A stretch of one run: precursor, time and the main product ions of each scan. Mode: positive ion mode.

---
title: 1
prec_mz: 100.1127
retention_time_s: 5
MZ: [53.0395, 55.0552, 83.0839, 100.1094]
intensity: [36, 999, 760, 884]

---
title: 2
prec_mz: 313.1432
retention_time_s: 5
MZ: [91.0549, 149.0227, 205.0847, 239.0738, 296.1902, 313.1436]
intensity: [812, 999, 302, 34, 54, 405]

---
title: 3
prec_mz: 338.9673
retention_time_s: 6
MZ: [96.9492, 98.9765, 102.1309, 130.9330, 156.9334, 158.9964, 159.0338, 174.9404, 180.9780, 214.9488, 218.9691, 219.0128, 219.0435, 219.0538, 219.0924, 219.1316, 227.0807, 236.9329, 256.1468, 256.9659, 278.9319, 279.0475, 279.0757, 279.0828, 280.9179, 294.8703, 320.9449, 338.9625]
intensity: [63, 407, 107, 42, 34, 459, 348, 96, 147, 107, 54, 117, 67, 173, 238, 40, 41, 84, 189, 690, 30, 268, 30, 76, 61, 47, 33, 999]

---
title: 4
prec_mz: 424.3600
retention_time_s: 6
MZ: [88.1137, 89.0598, 133.0862, 177.1140, 195.1218, 239.1473, 262.9842, 389.2903, 407.3310, 407.3525, 424.3610]
intensity: [28, 62, 142, 60, 28, 706, 21, 26, 235, 65, 999]

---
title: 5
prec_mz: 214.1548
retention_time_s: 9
MZ: [84.0790, 85.0366, 88.1086, 113.0299, 127.0325, 127.0810, 131.0777, 155.0742, 172.1034, 172.1375, 197.0829, 197.1194]
intensity: [48, 171, 38, 431, 32, 382, 39, 401, 66, 46, 55, 999]

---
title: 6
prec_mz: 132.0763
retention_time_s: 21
MZ: [58.0650, 86.0568, 86.0935, 87.0529, 90.0521, 114.0605, 115.0473]
intensity: [30, 32, 444, 54, 999, 55, 37]

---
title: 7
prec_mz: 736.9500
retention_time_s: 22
MZ: [112.8954, 114.8932, 136.9400, 218.9422, 234.9169, 276.9015, 278.8987, 292.8745, 294.8724, 300.9460, 308.8480, 310.8453, 316.9189, 318.9180, 392.9050, 456.8781, 458.8756, 474.8499, 480.9235, 540.7108, 540.8791, 554.8530, 556.6838, 556.8537, 572.8285, 638.6902, 638.8566, 654.8265]
intensity: [152, 166, 181, 131, 124, 128, 197, 498, 999, 191, 93, 104, 234, 108, 144, 163, 483, 431, 96, 165, 280, 133, 125, 830, 332, 113, 541, 105]

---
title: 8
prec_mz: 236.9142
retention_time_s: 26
MZ: [136.9401, 138.9386, 176.8748, 236.9179]
intensity: [563, 999, 69, 344]

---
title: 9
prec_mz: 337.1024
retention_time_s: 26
MZ: [94.9312, 96.9289, 112.8948, 114.8921, 136.9384, 136.9751, 138.9372, 140.9332, 156.1448, 172.8970, 176.8734, 178.8689, 178.8794, 194.8956, 236.9163, 238.8910, 238.9176, 255.1183, 262.7529, 277.0652, 277.1144, 277.2029, 278.9565, 292.8838, 292.9114, 295.2174, 319.2383, 337.1037]
intensity: [25, 52, 41, 13, 48, 15, 82, 23, 11, 17, 53, 35, 11, 31, 51, 17, 66, 14, 14, 51, 11, 22, 26, 38, 30, 11, 16, 999]

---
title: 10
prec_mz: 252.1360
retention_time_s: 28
MZ: [59.0554, 88.1132, 91.0564, 101.0613, 103.0755, 108.0850, 109.0454, 126.0686, 150.0298, 151.0853, 164.0731, 166.0833, 168.1136, 169.0972, 170.0999, 175.1129, 192.1142, 210.1215, 210.1622, 217.1154, 234.1344, 235.1008, 235.1192, 235.1467, 235.1699, 252.1364]
intensity: [22, 36, 37, 77, 29, 20, 20, 130, 24, 83, 74, 25, 206, 38, 25, 38, 60, 105, 112, 43, 89, 44, 59, 37, 488, 999]

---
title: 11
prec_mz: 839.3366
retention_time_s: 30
MZ: [425.1333, 453.1636, 839.3314]
intensity: [432, 999, 120]

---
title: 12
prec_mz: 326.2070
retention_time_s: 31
MZ: [84.0789, 88.1128, 99.0791, 117.0883, 175.1232, 181.0951, 203.1365, 207.1004, 235.1024, 243.0838, 253.1040, 266.1436, 291.1461, 291.1883, 308.2111, 309.1466, 309.2241, 309.2395, 309.2812, 326.2056]
intensity: [13, 297, 25, 27, 34, 15, 21, 21, 17, 17, 12, 38, 12, 107, 13, 25, 138, 25, 19, 999]

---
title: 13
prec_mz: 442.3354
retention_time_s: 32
MZ: [59.0534, 89.0623, 117.0913, 133.0852, 175.1316, 233.1751, 291.2119, 327.2074, 425.3098, 442.3346]
intensity: [80, 26, 75, 33, 103, 125, 38, 25, 822, 999]

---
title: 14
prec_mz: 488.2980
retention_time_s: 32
MZ: [74.0993, 100.1139, 101.1179, 102.1297, 119.0848, 389.1783, 415.1978, 415.2158, 471.3173, 486.7447, 488.2961]
intensity: [156, 10, 9, 151, 17, 5, 7, 9, 15, 8, 999]

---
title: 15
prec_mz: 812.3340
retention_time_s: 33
MZ: [398.2414, 425.1336, 426.1369]
intensity: [47, 921, 999]

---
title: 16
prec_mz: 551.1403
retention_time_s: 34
MZ: [453.1644, 551.1338]
intensity: [999, 106]

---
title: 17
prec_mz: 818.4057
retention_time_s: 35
MZ: [119.0863, 281.1375, 387.1793, 404.2052, 415.2113, 432.2377, 818.4067]
intensity: [104, 58, 274, 162, 999, 534, 307]

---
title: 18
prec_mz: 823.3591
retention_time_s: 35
MZ: [409.1611, 437.1919, 453.1631, 726.4407, 823.3615]
intensity: [263, 999, 33, 36, 358]

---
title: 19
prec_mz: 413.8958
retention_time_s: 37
MZ: [81.0353, 88.1120, 88.1236, 100.1082, 129.0562, 133.0666, 133.0804, 134.0698, 135.0784, 209.0724, 397.1956]
intensity: [53, 999, 167, 177, 706, 955, 341, 342, 69, 86, 354]

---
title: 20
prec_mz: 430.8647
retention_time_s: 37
MZ: [102.1263, 111.0488, 119.0873, 120.0856, 129.0515, 133.0660, 135.0800, 263.1355, 279.1156, 279.1298, 297.1327, 413.1836, 413.1994, 413.2734, 414.2047, 415.2153]
intensity: [88, 31, 169, 32, 49, 999, 194, 94, 157, 145, 965, 265, 59, 88, 472, 280]

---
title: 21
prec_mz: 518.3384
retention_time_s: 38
MZ: [60.0847, 88.1160, 102.1287, 103.1322, 104.1086, 104.1319, 132.1373, 415.1965, 415.2162, 453.1638, 477.1383, 501.1906, 501.2475, 518.3335]
intensity: [19, 25, 411, 145, 67, 23, 26, 23, 17, 16, 72, 15, 15, 999]

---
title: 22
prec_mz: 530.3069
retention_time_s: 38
MZ: [57.0729, 88.1135, 89.0617, 115.0895, 115.1251, 116.0694, 116.1088, 116.1444, 119.0934, 120.0861, 133.0857, 295.1190, 341.1061, 341.2209, 353.2172, 403.2092, 415.2056, 415.2484, 416.2125, 454.1765, 456.1645, 470.1001, 470.1368, 481.8039, 513.3352, 513.3572, 513.3923, 530.3086]
intensity: [34, 70, 42, 104, 32, 45, 145, 839, 45, 29, 111, 41, 99, 44, 33, 58, 121, 60, 48, 127, 101, 52, 116, 117, 40, 183, 61, 999]

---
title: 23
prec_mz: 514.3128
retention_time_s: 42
MZ: [55.0572, 83.0874, 100.1135, 119.0862, 135.0808, 281.1375, 415.2101, 454.1605, 512.6772, 514.3128]
intensity: [12, 37, 372, 183, 40, 38, 339, 14, 17, 999]

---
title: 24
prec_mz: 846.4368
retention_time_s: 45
MZ: [119.0864, 281.1378, 415.2098, 432.2368, 846.4374]
intensity: [101, 70, 999, 292, 153]

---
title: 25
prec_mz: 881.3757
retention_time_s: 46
MZ: [453.1650, 467.1794, 881.3732]
intensity: [202, 999, 160]

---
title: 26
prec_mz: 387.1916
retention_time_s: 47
MZ: [83.0502, 175.0149, 227.0469, 231.0767, 258.0611, 275.0651, 313.1193, 314.1230, 327.0757, 331.1292, 370.1843, 387.1932]
intensity: [39, 307, 32, 64, 36, 96, 119, 399, 31, 913, 635, 999]

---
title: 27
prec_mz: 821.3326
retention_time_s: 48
MZ: [407.1375, 407.1801, 437.1905, 453.1646]
intensity: [137, 370, 493, 999]

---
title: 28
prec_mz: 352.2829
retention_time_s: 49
MZ: [119.0883, 129.0716, 133.1013, 145.1018, 147.1168, 149.1329, 151.1138, 159.1154, 161.1335, 163.1131, 173.1338, 175.1490, 187.1480, 199.1480, 211.1464, 225.1644, 241.1927, 243.1860, 255.2027, 255.2146, 281.2277, 299.2373, 317.2472, 335.2274, 335.2663, 352.2815]
intensity: [19, 17, 43, 26, 24, 22, 45, 55, 30, 18, 45, 25, 21, 55, 31, 42, 41, 18, 19, 20, 154, 460, 559, 17, 22, 999]

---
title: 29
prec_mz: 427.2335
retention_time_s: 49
MZ: [59.0637, 119.0871, 133.0833, 133.0886, 177.1055, 284.1796, 340.2013, 344.9822, 345.1852, 348.7169, 363.3224, 410.3186, 418.8007, 427.2351]
intensity: [256, 8, 15, 19, 15, 12, 10, 20, 14, 21, 14, 50, 9, 999]

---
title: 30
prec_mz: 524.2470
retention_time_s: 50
MZ: [331.1285, 377.0901, 387.1905, 395.1008, 433.1529, 451.1622, 507.2202, 524.2538]
intensity: [125, 58, 76, 159, 79, 999, 80, 217]

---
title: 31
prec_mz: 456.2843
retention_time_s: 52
MZ: [59.0622, 88.1136, 456.2816]
intensity: [28, 436, 999]

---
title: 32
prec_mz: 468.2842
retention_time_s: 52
MZ: [83.0870, 86.0965, 89.0617, 100.1135, 104.1091, 133.0659, 133.0858, 177.1112, 184.0731, 230.2493, 239.1473, 283.1736, 313.1109, 331.1326, 377.0887, 387.3155, 395.1000, 408.1539, 427.1396, 433.3481, 450.3008, 451.1617, 451.3627]
intensity: [38, 34, 65, 407, 37, 36, 129, 43, 999, 35, 175, 566, 52, 87, 71, 32, 225, 40, 37, 92, 145, 391, 574]

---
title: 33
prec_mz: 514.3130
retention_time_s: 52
MZ: [83.0874, 100.1135, 119.0859, 135.0802, 281.1377, 371.2261, 415.2095, 454.1585, 497.3679, 514.3134]
intensity: [23, 248, 93, 23, 21, 9, 209, 10, 22, 999]

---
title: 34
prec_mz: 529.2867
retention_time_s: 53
MZ: [409.1709, 473.1429, 529.2921]
intensity: [209, 999, 300]

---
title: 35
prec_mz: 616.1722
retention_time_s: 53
MZ: [89.0613, 133.0867, 177.1097, 221.1393, 230.2496, 309.1950, 459.2774, 498.1555, 557.1616, 599.4366, 616.1722]
intensity: [8, 19, 12, 5, 10, 6, 31, 10, 114, 68, 999]

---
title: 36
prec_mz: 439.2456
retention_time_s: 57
MZ: [88.1154, 89.0603, 111.0444, 113.0592, 119.0855, 129.0546, 133.0624, 133.0837, 231.1527, 240.1470, 256.8788, 256.9701, 261.1097, 305.1685, 318.9578, 318.9962, 319.1455, 357.2390, 368.2987, 379.2139, 386.3014, 386.3202, 421.3245]
intensity: [126, 35, 40, 50, 999, 128, 182, 49, 86, 58, 30, 68, 576, 90, 34, 101, 50, 53, 45, 73, 92, 55, 96]

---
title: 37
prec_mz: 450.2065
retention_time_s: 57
MZ: [119.0859, 135.0795, 349.0943, 393.0829, 394.0876, 397.3086, 405.1567, 415.3245, 433.1741, 450.2119]
intensity: [398, 39, 89, 31, 53, 143, 83, 34, 999, 436]

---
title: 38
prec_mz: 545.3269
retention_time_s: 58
MZ: [88.1134, 89.1166, 104.1081, 184.0743, 185.0761, 186.0746, 187.0820, 365.1440, 485.1216, 489.1179, 527.3237]
intensity: [862, 163, 48, 314, 112, 147, 50, 46, 112, 999, 297]

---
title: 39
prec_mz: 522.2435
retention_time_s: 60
MZ: [88.1149, 105.0707, 119.0482, 159.0849, 184.0764, 185.0927, 260.9977, 265.1064, 337.0173, 383.1314, 385.1607, 393.0824, 449.1509, 449.1772, 466.1763, 478.0891, 479.2116, 505.2227, 522.2448]
intensity: [125, 176, 75, 32, 34, 35, 61, 176, 145, 37, 92, 509, 998, 46, 55, 42, 160, 954, 999]

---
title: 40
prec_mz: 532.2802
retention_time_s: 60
MZ: [88.1134, 100.1126, 104.1089, 119.0857, 121.0675, 133.0844, 147.0810, 165.0909, 177.1112, 191.1052, 209.1161, 221.1435, 233.1880, 277.2154, 359.2010, 403.2348, 433.1654, 471.3283, 473.1942, 473.2144, 497.3309, 515.3563, 532.2775]
intensity: [22, 41, 22, 22, 33, 55, 24, 48, 35, 20, 36, 38, 75, 120, 35, 184, 30, 25, 45, 60, 25, 625, 999]

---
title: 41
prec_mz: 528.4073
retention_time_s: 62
MZ: [89.0612, 133.0850, 141.1663, 177.1110, 185.1922, 221.1412, 265.1611, 273.2439, 283.1745, 327.1945, 371.2255, 415.2093, 423.3333, 511.3818, 526.7209, 528.4078]
intensity: [41, 66, 9, 33, 8, 16, 9, 10, 13, 10, 133, 8, 9, 248, 16, 999]

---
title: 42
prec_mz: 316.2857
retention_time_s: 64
MZ: [57.0733, 81.0723, 95.0868, 109.1010, 155.1438, 235.2414, 245.2234, 253.2555, 263.2357, 281.2466, 298.2726, 299.2588, 316.2815]
intensity: [33, 37, 52, 35, 44, 50, 124, 43, 179, 999, 37, 473, 145]

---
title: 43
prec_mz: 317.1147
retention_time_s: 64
MZ: [57.0752, 81.0733, 83.0907, 95.0850, 98.9736, 123.1222, 125.0946, 148.1187, 196.9464, 214.9524, 220.2077, 246.2334, 256.9258, 256.9668, 264.2401, 281.2567, 282.2519, 300.2597, 317.1133]
intensity: [5, 5, 9, 5, 11, 8, 5, 8, 30, 13, 5, 23, 7, 136, 53, 6, 159, 71, 999]

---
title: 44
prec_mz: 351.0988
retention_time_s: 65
MZ: [84.0810, 98.9758, 100.1094, 165.0646, 173.1277, 193.0670, 226.1452, 231.0808, 233.0576, 259.0761, 268.1286, 277.0745, 277.0898, 307.1729, 319.2299, 333.2731, 351.0986]
intensity: [20, 33, 24, 18, 13, 130, 21, 29, 40, 8, 16, 24, 96, 33, 55, 43, 999]

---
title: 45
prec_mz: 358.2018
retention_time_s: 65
MZ: [88.1131, 119.0861, 121.1015, 149.0229, 152.0587, 165.0694, 228.0979, 229.0376, 256.9711, 300.2875, 313.1363, 323.2574, 341.0915, 341.1856, 358.1988]
intensity: [36, 41, 32, 66, 53, 54, 35, 41, 43, 299, 68, 42, 999, 150, 356]

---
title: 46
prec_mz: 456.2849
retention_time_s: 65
MZ: [59.0635, 60.0672, 60.0805, 88.0844, 88.1124, 98.0946, 119.0900, 135.0811, 138.1257, 156.1381, 239.1429, 263.1200, 263.1357, 291.9430, 322.1906, 329.2426, 358.9598, 396.1898, 396.2334, 397.2054, 438.3508, 439.2984, 439.3332, 456.2844]
intensity: [87, 8, 7, 11, 121, 21, 10, 7, 8, 165, 10, 13, 7, 10, 8, 5, 6, 26, 9, 58, 12, 9, 17, 999]

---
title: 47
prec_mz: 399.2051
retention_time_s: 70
MZ: [57.0720, 83.0523, 85.0308, 101.0955, 107.0855, 119.0846, 120.0900, 133.0638, 134.0690, 135.0808, 136.0833, 137.0840, 143.0120, 146.1088, 149.0910, 199.0714, 201.1191, 207.0978, 208.1041, 209.1100, 256.9628, 264.1295, 265.1218, 265.1361, 299.1627, 317.1158, 338.9694, 399.2074]
intensity: [29, 33, 33, 57, 52, 75, 42, 50, 59, 129, 86, 41, 49, 30, 49, 293, 35, 68, 94, 39, 91, 108, 38, 104, 515, 152, 215, 999]

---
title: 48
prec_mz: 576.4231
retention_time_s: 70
MZ: [57.0737, 89.0608, 104.1084, 133.0869, 149.0266, 165.0903, 177.1141, 184.0731, 207.0849, 209.1195, 233.1896, 277.2176, 279.1567, 321.2358, 321.2475, 359.2068, 447.2566, 457.2336, 479.3928, 496.4180, 515.3730, 518.3205, 542.3188, 559.3777]
intensity: [36, 39, 116, 113, 49, 43, 77, 204, 36, 75, 127, 257, 98, 37, 66, 40, 180, 80, 63, 248, 91, 273, 53, 999]

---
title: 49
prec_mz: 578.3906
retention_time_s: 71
MZ: [184.0725, 502.3286, 520.3377, 578.3912]
intensity: [210, 55, 999, 151]

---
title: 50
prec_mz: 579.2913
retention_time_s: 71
MZ: [184.0735, 185.0754, 301.1396, 503.3317, 520.3394, 521.3403]
intensity: [154, 44, 126, 43, 144, 999]

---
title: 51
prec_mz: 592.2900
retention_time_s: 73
MZ: [104.1090, 105.1111, 146.9811, 293.1755, 314.2160, 429.1748, 473.2104, 476.2518, 489.2219, 520.3521, 532.2596, 532.3621, 533.2537, 562.3052, 575.2432, 582.2860, 590.4312]
intensity: [218, 41, 35, 37, 39, 90, 47, 91, 32, 33, 324, 42, 999, 680, 65, 61, 35]

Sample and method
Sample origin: Rattus norvegicus
Run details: method: RP LC-QTOF; time: 106 week of age; strain: high responder to training (HRT); sex: Female; treatment: untrained control; material: plasma
Title: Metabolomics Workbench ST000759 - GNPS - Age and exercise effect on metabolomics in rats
